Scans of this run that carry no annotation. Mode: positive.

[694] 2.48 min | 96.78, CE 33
| Mass | Relative |
| ---: | ---: |
| 95.91 | 68 |
| 96.95 | 100 |

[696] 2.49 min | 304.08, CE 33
| Mass | Relative |
| ---: | ---: |
| 110.96 | 2 |
| 199.04 | 22 |
| 225.02 | 6 |
| 285.45 | 4 |
| 286.28 | 8 |
| 286.90 | 100 |

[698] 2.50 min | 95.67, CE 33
| Mass | Relative |
| ---: | ---: |
| 94.95 | 74 |
| 95.89 | 100 |

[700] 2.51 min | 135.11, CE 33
| Mass | Relative |
| ---: | ---: |
| 88.93 | 100 |
| 101.94 | 1 |
| 102.94 | 1 |
| 107.05 | 3 |
| 115.88 | 1 |
| 116.98 | 3 |
| 134.99 | 26 |

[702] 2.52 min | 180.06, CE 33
| Mass | Relative |
| ---: | ---: |
| 123.10 | 3 |
| 131.89 | 14 |
| 133.00 | 71 |
| 133.94 | 62 |
| 135.00 | 11 |
| 136.07 | 1 |
| 136.99 | 2 |
| 145.08 | 4 |
| 146.99 | 3 |
| 148.05 | 6 |
| 151.14 | 4 |
| 152.11 | 3 |
| 161.07 | 10 |
| 162.31 | 26 |
| 163.00 | 100 |
| 164.16 | 1 |
| 165.91 | 1 |
| 180.08 | 3 |

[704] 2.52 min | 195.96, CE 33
| Mass | Relative |
| ---: | ---: |
| 163.09 | 15 |
| 163.90 | 100 |
| 176.99 | 5 |
| 178.02 | 5 |
| 179.13 | 3 |
| 181.79 | 4 |

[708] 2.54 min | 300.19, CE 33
| Mass | Relative |
| ---: | ---: |
| 283.26 | 100 |

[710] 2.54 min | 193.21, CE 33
| Mass | Relative |
| ---: | ---: |
| 118.97 | 3 |
| 122.98 | 100 |
| 123.95 | 7 |
| 135.00 | 4 |
| 147.01 | 1 |
| 147.93 | 2 |
| 148.91 | 1 |
| 159.81 | 5 |
| 160.95 | 4 |
| 161.96 | 3 |
| 164.21 | 2 |
| 165.07 | 2 |
| 166.12 | 1 |
| 174.04 | 4 |
| 175.05 | 17 |
| 176.14 | 4 |
| 178.05 | 1 |
| 193.09 | 56 |

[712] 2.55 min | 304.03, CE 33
| Mass | Relative |
| ---: | ---: |
| 106.86 | 1 |
| 110.99 | 2 |
| 199.02 | 22 |
| 225.17 | 1 |
| 268.56 | 1 |
| 271.26 | 1 |
| 272.08 | 1 |
| 285.33 | 4 |
| 286.85 | 100 |

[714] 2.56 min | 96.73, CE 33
| Mass | Relative |
| ---: | ---: |
| 95.88 | 85 |
| 96.96 | 100 |

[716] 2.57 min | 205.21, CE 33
| Mass | Relative |
| ---: | ---: |
| 109.10 | 1 |
| 149.01 | 12 |
| 159.01 | 1 |
| 169.22 | 11 |
| 169.98 | 26 |
| 171.91 | 1 |
| 172.97 | 2 |
| 173.98 | 5 |
| 176.04 | 1 |
| 176.99 | 1 |
| 186.02 | 41 |
| 187.07 | 100 |
| 188.12 | 8 |

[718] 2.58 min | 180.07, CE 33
| Mass | Relative |
| ---: | ---: |
| 103.04 | 4 |
| 122.99 | 4 |
| 132.05 | 14 |
| 132.94 | 62 |
| 133.99 | 55 |
| 135.05 | 10 |
| 136.08 | 3 |
| 137.05 | 2 |
| 145.05 | 3 |
| 147.01 | 3 |
| 148.14 | 5 |
| 151.15 | 4 |
| 152.15 | 4 |
| 161.15 | 13 |
| 162.22 | 18 |
| 163.05 | 100 |
| 164.06 | 3 |
| 180.09 | 3 |

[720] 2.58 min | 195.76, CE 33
| Mass | Relative |
| ---: | ---: |
| 133.00 | 1 |
| 163.18 | 24 |
| 163.89 | 100 |
| 177.02 | 6 |
| 177.99 | 5 |
| 178.96 | 4 |
| 181.67 | 6 |

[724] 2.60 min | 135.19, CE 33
| Mass | Relative |
| ---: | ---: |
| 88.97 | 100 |
| 102.94 | 1 |
| 106.82 | 4 |
| 115.90 | 1 |
| 117.03 | 2 |
| 135.12 | 31 |

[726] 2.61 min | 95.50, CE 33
| Mass | Relative |
| ---: | ---: |
| 94.93 | 100 |
| 95.96 | 96 |

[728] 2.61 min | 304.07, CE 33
| Mass | Relative |
| ---: | ---: |
| 111.06 | 2 |
| 177.11 | 3 |
| 199.06 | 18 |
| 205.04 | 4 |
| 271.25 | 1 |
| 272.12 | 1 |
| 285.24 | 4 |
| 285.94 | 2 |
| 286.84 | 100 |

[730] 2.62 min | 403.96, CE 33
| Mass | Relative |
| ---: | ---: |
| 175.09 | 2 |
| 180.14 | 4 |
| 207.13 | 24 |
| 225.06 | 100 |
| 386.71 | 4 |

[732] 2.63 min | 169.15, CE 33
| Mass | Relative |
| ---: | ---: |
| 150.95 | 100 |
| 152.05 | 2 |

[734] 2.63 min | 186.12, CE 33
| Mass | Relative |
| ---: | ---: |
| 94.87 | 2 |
| 109.98 | 82 |
| 110.91 | 7 |
| 122.95 | 2 |
| 138.16 | 3 |
| 139.02 | 9 |
| 140.08 | 2 |
| 149.05 | 3 |
| 150.22 | 3 |
| 151.13 | 3 |
| 153.34 | 3 |
| 153.97 | 5 |
| 156.96 | 14 |
| 157.99 | 4 |
| 166.92 | 67 |
| 168.01 | 25 |
| 168.97 | 100 |
| 170.03 | 5 |

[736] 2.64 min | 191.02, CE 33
| Mass | Relative |
| ---: | ---: |
| 97.41 | 4 |
| 114.47 | 4 |
| 119.01 | 5 |
| 130.06 | 9 |
| 141.19 | 4 |
| 144.16 | 5 |
| 149.30 | 5 |
| 155.07 | 3 |
| 159.10 | 4 |
| 160.20 | 6 |
| 160.86 | 17 |
| 163.05 | 3 |
| 164.04 | 3 |
| 172.14 | 20 |
| 173.03 | 100 |
| 173.87 | 8 |
| 176.25 | 3 |
| 191.04 | 4 |

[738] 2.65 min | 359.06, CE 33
| Mass | Relative |
| ---: | ---: |
| 190.07 | 18 |
| 191.08 | 100 |
| 191.98 | 3 |
| 330.21 | 2 |
| 341.32 | 1 |

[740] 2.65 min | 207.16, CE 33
| Mass | Relative |
| ---: | ---: |
| 125.21 | 6 |
| 135.89 | 7 |
| 149.03 | 8 |
| 150.15 | 6 |
| 151.25 | 6 |
| 162.21 | 9 |
| 170.47 | 9 |
| 171.19 | 9 |
| 173.87 | 24 |
| 174.85 | 22 |
| 176.14 | 8 |
| 179.89 | 6 |
| 187.11 | 6 |
| 188.15 | 60 |
| 189.07 | 69 |
| 190.05 | 100 |
| 192.08 | 9 |
| 207.19 | 11 |

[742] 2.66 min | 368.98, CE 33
| Mass | Relative |
| ---: | ---: |
| 109.98 | 5 |
| 167.10 | 1 |
| 185.08 | 100 |

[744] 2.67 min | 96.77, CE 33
| Mass | Relative |
| ---: | ---: |
| 54.90 | 1 |
| 68.94 | 1 |
| 96.80 | 100 |

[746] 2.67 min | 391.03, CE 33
| Mass | Relative |
| ---: | ---: |
| 148.96 | 1 |
| 206.20 | 10 |
| 207.14 | 100 |

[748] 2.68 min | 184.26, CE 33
| Mass | Relative |
| ---: | ---: |
| 108.97 | 14 |
| 109.91 | 100 |
| 138.81 | 3 |
| 157.04 | 3 |
| 166.04 | 5 |
| 167.05 | 31 |

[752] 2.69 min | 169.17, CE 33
| Mass | Relative |
| ---: | ---: |
| 136.98 | 1 |
| 139.09 | 2 |
| 141.14 | 3 |
| 149.97 | 26 |
| 150.96 | 100 |
| 152.07 | 3 |

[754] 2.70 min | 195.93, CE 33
| Mass | Relative |
| ---: | ---: |
| 137.96 | 6 |
| 162.98 | 13 |
| 163.85 | 100 |
| 176.98 | 5 |
| 178.05 | 5 |
| 179.00 | 3 |
| 181.23 | 1 |
| 181.88 | 4 |

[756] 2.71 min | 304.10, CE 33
| Mass | Relative |
| ---: | ---: |
| 111.05 | 2 |
| 171.08 | 1 |
| 171.94 | 1 |
| 199.00 | 20 |
| 267.28 | 1 |
| 271.21 | 2 |
| 272.13 | 2 |
| 285.40 | 4 |
| 286.88 | 100 |
| 288.22 | 2 |

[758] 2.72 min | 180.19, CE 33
| Mass | Relative |
| ---: | ---: |
| 121.17 | 1 |
| 123.10 | 2 |
| 131.93 | 13 |
| 133.00 | 68 |
| 133.97 | 75 |
| 135.02 | 14 |
| 136.03 | 1 |
| 137.09 | 2 |
| 144.95 | 2 |
| 146.88 | 2 |
| 148.06 | 5 |
| 149.01 | 1 |
| 151.10 | 5 |
| 152.18 | 2 |
| 161.06 | 6 |
| 162.22 | 17 |
| 163.05 | 100 |
| 180.13 | 3 |

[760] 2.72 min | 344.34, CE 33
| Mass | Relative |
| ---: | ---: |
| 327.27 | 100 |

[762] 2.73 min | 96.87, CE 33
| Mass | Relative |
| ---: | ---: |
| 69.04 | 1 |
| 96.96 | 100 |

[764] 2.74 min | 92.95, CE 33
| Mass | Relative |
| ---: | ---: |
| 60.80 | 15 |
| 61.71 | 1 |
| 75.01 | 10 |
| 92.84 | 100 |

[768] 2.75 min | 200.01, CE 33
| Mass | Relative |
| ---: | ---: |
| 153.98 | 100 |
| 183.10 | 11 |

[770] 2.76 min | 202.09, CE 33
| Mass | Relative |
| ---: | ---: |
| 154.01 | 5 |
| 154.92 | 28 |
| 155.92 | 100 |
| 156.97 | 3 |
| 183.92 | 4 |
| 184.89 | 11 |

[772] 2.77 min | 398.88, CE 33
| Mass | Relative |
| ---: | ---: |
| 154.01 | 15 |
| 183.10 | 1 |
| 199.91 | 100 |

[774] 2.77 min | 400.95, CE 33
| Mass | Relative |
| ---: | ---: |
| 153.98 | 12 |
| 154.96 | 5 |
| 156.02 | 5 |
| 199.97 | 100 |
| 201.09 | 69 |
| 202.01 | 34 |

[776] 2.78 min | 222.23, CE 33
| Mass | Relative |
| ---: | ---: |
| 83.83 | 15 |
| 132.99 | 4 |
| 158.94 | 5 |
| 161.00 | 5 |
| 162.10 | 5 |
| 163.19 | 5 |
| 165.11 | 7 |
| 174.92 | 5 |
| 176.12 | 6 |
| 177.24 | 7 |
| 178.13 | 10 |
| 190.09 | 4 |
| 193.11 | 4 |
| 203.12 | 10 |
| 204.27 | 100 |
| 205.13 | 30 |
| 206.12 | 4 |
| 207.16 | 10 |

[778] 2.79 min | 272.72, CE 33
| Mass | Relative |
| ---: | ---: |
| 84.07 | 5 |
| 122.97 | 4 |
| 153.92 | 29 |
| 200.03 | 40 |
| 223.63 | 8 |
| 226.18 | 12 |
| 227.17 | 6 |
| 228.43 | 10 |
| 230.09 | 7 |
| 231.21 | 4 |
| 241.12 | 12 |
| 244.17 | 8 |
| 245.16 | 6 |
| 251.66 | 6 |
| 254.12 | 76 |
| 255.31 | 100 |
| 256.35 | 10 |
| 257.26 | 8 |

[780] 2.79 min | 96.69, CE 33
| Mass | Relative |
| ---: | ---: |
| 95.94 | 49 |
| 96.99 | 100 |

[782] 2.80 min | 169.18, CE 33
| Mass | Relative |
| ---: | ---: |
| 108.96 | 1 |
| 122.03 | 2 |
| 122.97 | 3 |
| 136.87 | 3 |
| 140.07 | 1 |
| 141.10 | 10 |
| 150.08 | 41 |
| 151.08 | 100 |
| 151.97 | 62 |

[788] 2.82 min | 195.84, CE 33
| Mass | Relative |
| ---: | ---: |
| 163.15 | 20 |
| 163.90 | 100 |
| 167.07 | 1 |
| 177.07 | 8 |
| 178.05 | 7 |
| 179.02 | 3 |
| 181.24 | 2 |
| 182.01 | 3 |

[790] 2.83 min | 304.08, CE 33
| Mass | Relative |
| ---: | ---: |
| 111.03 | 2 |
| 199.06 | 20 |
| 202.06 | 2 |
| 244.19 | 1 |
| 271.22 | 1 |
| 272.08 | 1 |
| 285.10 | 4 |
| 286.17 | 17 |
| 286.94 | 100 |

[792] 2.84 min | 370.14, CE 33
| Mass | Relative |
| ---: | ---: |
| 159.11 | 1 |
| 177.03 | 3 |
| 335.18 | 100 |
| 340.29 | 1 |
| 351.58 | 1 |
| 352.42 | 3 |
| 353.12 | 12 |

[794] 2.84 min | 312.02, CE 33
| Mass | Relative |
| ---: | ---: |
| 144.93 | 2 |
| 162.93 | 8 |
| 259.01 | 2 |
| 279.03 | 1 |
| 279.97 | 1 |
| 293.31 | 3 |
| 294.98 | 100 |

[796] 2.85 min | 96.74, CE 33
| Mass | Relative |
| ---: | ---: |
| 69.03 | 1 |
| 96.97 | 100 |

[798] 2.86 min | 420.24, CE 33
| Mass | Relative |
| ---: | ---: |
| 132.86 | 5 |
| 144.93 | 10 |
| 162.99 | 8 |
| 186.99 | 6 |
| 205.12 | 11 |
| 216.96 | 14 |
| 222.82 | 5 |
| 235.00 | 5 |
| 240.95 | 13 |
| 252.48 | 4 |
| 253.11 | 12 |
| 258.67 | 14 |
| 259.27 | 27 |
| 270.98 | 19 |
| 277.06 | 13 |
| 288.18 | 4 |
| 295.14 | 100 |
| 402.85 | 4 |

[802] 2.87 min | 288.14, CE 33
| Mass | Relative |
| ---: | ---: |
| 96.85 | 1 |
| 148.89 | 1 |
| 160.90 | 9 |
| 171.15 | 2 |
| 175.01 | 1 |
| 180.07 | 7 |
| 199.10 | 1 |
| 217.11 | 11 |
| 235.05 | 17 |
| 252.30 | 21 |
| 252.99 | 78 |
| 270.27 | 17 |
| 270.90 | 100 |

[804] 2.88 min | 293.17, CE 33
| Mass | Relative |
| ---: | ---: |
| 144.07 | 55 |
| 180.52 | 11 |
| 233.91 | 10 |
| 235.96 | 11 |
| 237.20 | 12 |
| 238.99 | 16 |
| 246.29 | 16 |
| 248.18 | 17 |
| 249.07 | 16 |
| 250.60 | 13 |
| 256.39 | 27 |
| 257.24 | 10 |
| 259.98 | 24 |
| 261.01 | 19 |
| 274.34 | 62 |
| 275.12 | 100 |
| 276.25 | 33 |
| 277.59 | 12 |

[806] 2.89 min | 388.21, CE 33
| Mass | Relative |
| ---: | ---: |
| 240.11 | 1 |
| 371.27 | 100 |

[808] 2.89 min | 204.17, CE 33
| Mass | Relative |
| ---: | ---: |
| 168.16 | 1 |
| 169.18 | 1 |
| 185.07 | 6 |
| 186.25 | 20 |
| 186.92 | 100 |

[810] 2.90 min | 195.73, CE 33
| Mass | Relative |
| ---: | ---: |
| 133.17 | 1 |
| 134.12 | 2 |
| 135.05 | 2 |
| 149.14 | 1 |
| 162.91 | 14 |
| 163.89 | 100 |
| 167.04 | 2 |
| 177.11 | 7 |
| 178.10 | 6 |
| 179.00 | 4 |
| 181.80 | 5 |

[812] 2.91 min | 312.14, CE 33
| Mass | Relative |
| ---: | ---: |
| 145.03 | 3 |
| 162.99 | 10 |
| 180.03 | 1 |
| 258.94 | 3 |
| 293.32 | 2 |
| 294.44 | 34 |
| 295.04 | 100 |

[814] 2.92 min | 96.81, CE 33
| Mass | Relative |
| ---: | ---: |
| 95.95 | 84 |
| 96.92 | 100 |

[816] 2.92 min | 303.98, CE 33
| Mass | Relative |
| ---: | ---: |
| 111.03 | 2 |
| 199.12 | 20 |
| 258.12 | 1 |
| 267.19 | 1 |
| 268.19 | 2 |
| 271.00 | 1 |
| 272.18 | 1 |
| 285.28 | 6 |
| 286.03 | 3 |
| 286.84 | 100 |

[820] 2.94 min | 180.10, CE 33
| Mass | Relative |
| ---: | ---: |
| 120.92 | 1 |
| 123.07 | 2 |
| 132.11 | 11 |
| 132.96 | 42 |
| 133.99 | 42 |
| 135.04 | 8 |
| 136.01 | 1 |
| 144.99 | 1 |
| 146.97 | 3 |
| 147.98 | 5 |
| 148.94 | 1 |
| 151.09 | 4 |
| 152.07 | 3 |
| 160.39 | 2 |
| 161.06 | 9 |
| 162.17 | 15 |
| 163.09 | 100 |
| 179.98 | 3 |

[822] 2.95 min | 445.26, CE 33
| Mass | Relative |
| ---: | ---: |
| 274.30 | 3 |
| 283.13 | 4 |
| 301.23 | 52 |
| 302.24 | 6 |
| 315.22 | 29 |
| 341.07 | 3 |
| 343.18 | 74 |
| 344.31 | 10 |
| 365.30 | 4 |
| 383.27 | 100 |
| 384.27 | 17 |
| 385.27 | 22 |
| 386.31 | 6 |
| 387.35 | 4 |
| 426.58 | 5 |
| 427.31 | 53 |
| 428.25 | 10 |
| 429.11 | 18 |

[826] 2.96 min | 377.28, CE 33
| Mass | Relative |
| ---: | ---: |
| 243.10 | 100 |
| 244.11 | 13 |
| 334.32 | 1 |
| 344.89 | 1 |
| 359.19 | 16 |
| 360.24 | 3 |
| 362.79 | 1 |

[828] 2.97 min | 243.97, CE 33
| Mass | Relative |
| ---: | ---: |
| 197.97 | 100 |
| 199.03 | 2 |
| 226.94 | 10 |

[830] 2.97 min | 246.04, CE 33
| Mass | Relative |
| ---: | ---: |
| 198.19 | 2 |
| 199.90 | 100 |
| 200.92 | 6 |
| 227.89 | 1 |
| 229.05 | 10 |

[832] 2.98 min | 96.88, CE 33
| Mass | Relative |
| ---: | ---: |
| 69.09 | 1 |
| 77.90 | 1 |
| 96.93 | 100 |

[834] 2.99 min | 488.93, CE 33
| Mass | Relative |
| ---: | ---: |
| 198.03 | 20 |
| 198.94 | 2 |
| 199.95 | 17 |
| 227.05 | 2 |
| 229.16 | 1 |
| 243.91 | 100 |
| 244.99 | 14 |
| 245.94 | 92 |

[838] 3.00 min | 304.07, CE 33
| Mass | Relative |
| ---: | ---: |
| 111.05 | 2 |
| 199.06 | 27 |
| 228.28 | 1 |
| 243.89 | 5 |
| 267.14 | 7 |
| 268.12 | 1 |
| 269.23 | 1 |
| 271.19 | 1 |
| 272.30 | 1 |
| 285.28 | 14 |
| 286.45 | 59 |
| 287.14 | 100 |

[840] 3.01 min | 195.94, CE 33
| Mass | Relative |
| ---: | ---: |
| 149.94 | 1 |
| 163.10 | 20 |
| 163.94 | 100 |
| 167.05 | 1 |
| 177.12 | 7 |
| 178.01 | 9 |
| 178.91 | 4 |
| 181.79 | 5 |

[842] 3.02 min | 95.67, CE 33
| Mass | Relative |
| ---: | ---: |
| 67.95 | 1 |
| 95.88 | 100 |

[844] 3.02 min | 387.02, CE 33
| Mass | Relative |
| ---: | ---: |
| 149.16 | 8 |
| 161.18 | 5 |
| 162.91 | 4 |
| 189.17 | 13 |
| 207.08 | 100 |
| 218.22 | 3 |
| 219.16 | 8 |
| 224.42 | 6 |
| 225.08 | 21 |
| 297.24 | 3 |
| 343.42 | 3 |
| 351.07 | 4 |
| 354.16 | 4 |
| 355.12 | 3 |
| 367.64 | 4 |
| 368.44 | 8 |
| 369.23 | 33 |
| 370.27 | 3 |

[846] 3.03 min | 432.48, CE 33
| Mass | Relative |
| ---: | ---: |
| 198.07 | 1 |
| 216.09 | 3 |
| 234.14 | 15 |
| 235.17 | 2 |
| 252.06 | 12 |
| 269.18 | 2 |
| 270.14 | 12 |
| 396.08 | 1 |
| 415.33 | 100 |
| 416.43 | 5 |

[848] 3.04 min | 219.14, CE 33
| Mass | Relative |
| ---: | ---: |
| 135.09 | 4 |
| 155.00 | 5 |
| 156.26 | 5 |
| 168.95 | 7 |
| 170.00 | 7 |
| 174.08 | 4 |
| 175.16 | 6 |
| 177.03 | 9 |
| 183.04 | 39 |
| 186.09 | 17 |
| 187.17 | 13 |
| 190.19 | 4 |
| 191.18 | 6 |
| 198.99 | 4 |
| 200.17 | 35 |
| 201.14 | 100 |
| 202.09 | 20 |
| 203.13 | 20 |

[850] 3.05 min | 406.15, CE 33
| Mass | Relative |
| ---: | ---: |
| 133.02 | 1 |
| 151.16 | 5 |
| 167.04 | 4 |
| 173.17 | 2 |
| 181.04 | 1 |
| 191.25 | 3 |
| 209.17 | 91 |
| 226.99 | 38 |
| 244.07 | 4 |
| 245.15 | 5 |
| 259.13 | 4 |
| 371.32 | 1 |
| 374.33 | 100 |
| 375.25 | 16 |
| 387.46 | 1 |
| 388.25 | 3 |
| 389.06 | 6 |

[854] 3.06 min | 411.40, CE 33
| Mass | Relative |
| ---: | ---: |
| 201.10 | 31 |
| 203.01 | 90 |
| 204.08 | 7 |
| 230.98 | 21 |
| 249.10 | 67 |
| 288.09 | 11 |
| 323.58 | 7 |
| 327.28 | 40 |
| 328.17 | 9 |
| 340.10 | 6 |
| 351.33 | 16 |
| 353.51 | 16 |
| 355.30 | 100 |
| 356.27 | 15 |
| 378.23 | 7 |
| 392.20 | 6 |
| 393.34 | 77 |
| 394.26 | 14 |

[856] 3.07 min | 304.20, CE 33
| Mass | Relative |
| ---: | ---: |
| 111.10 | 2 |
| 199.13 | 23 |
| 272.09 | 1 |
| 285.46 | 5 |
| 286.41 | 25 |
| 287.04 | 100 |

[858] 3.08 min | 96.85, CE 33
| Mass | Relative |
| ---: | ---: |
| 68.98 | 1 |
| 96.94 | 100 |

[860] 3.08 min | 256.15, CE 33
| Mass | Relative |
| ---: | ---: |
| 83.96 | 1 |
| 174.21 | 2 |
| 175.20 | 6 |
| 184.15 | 1 |
| 198.24 | 6 |
| 199.07 | 100 |
| 200.17 | 16 |
| 209.13 | 10 |
| 210.16 | 16 |
| 211.12 | 1 |
| 212.10 | 10 |
| 237.14 | 3 |
| 238.22 | 2 |
| 239.08 | 2 |

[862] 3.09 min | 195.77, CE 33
| Mass | Relative |
| ---: | ---: |
| 163.06 | 20 |
| 163.85 | 100 |
| 168.09 | 1 |
| 177.08 | 6 |
| 177.99 | 6 |
| 179.00 | 3 |
| 181.75 | 5 |

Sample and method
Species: Nicotiana tabacum
Method: LC-MS positive ion mode, Thermo LTQ
Strain: White Burley
Material: leaf
Project: M-CMV infected Nicotiana tabacum
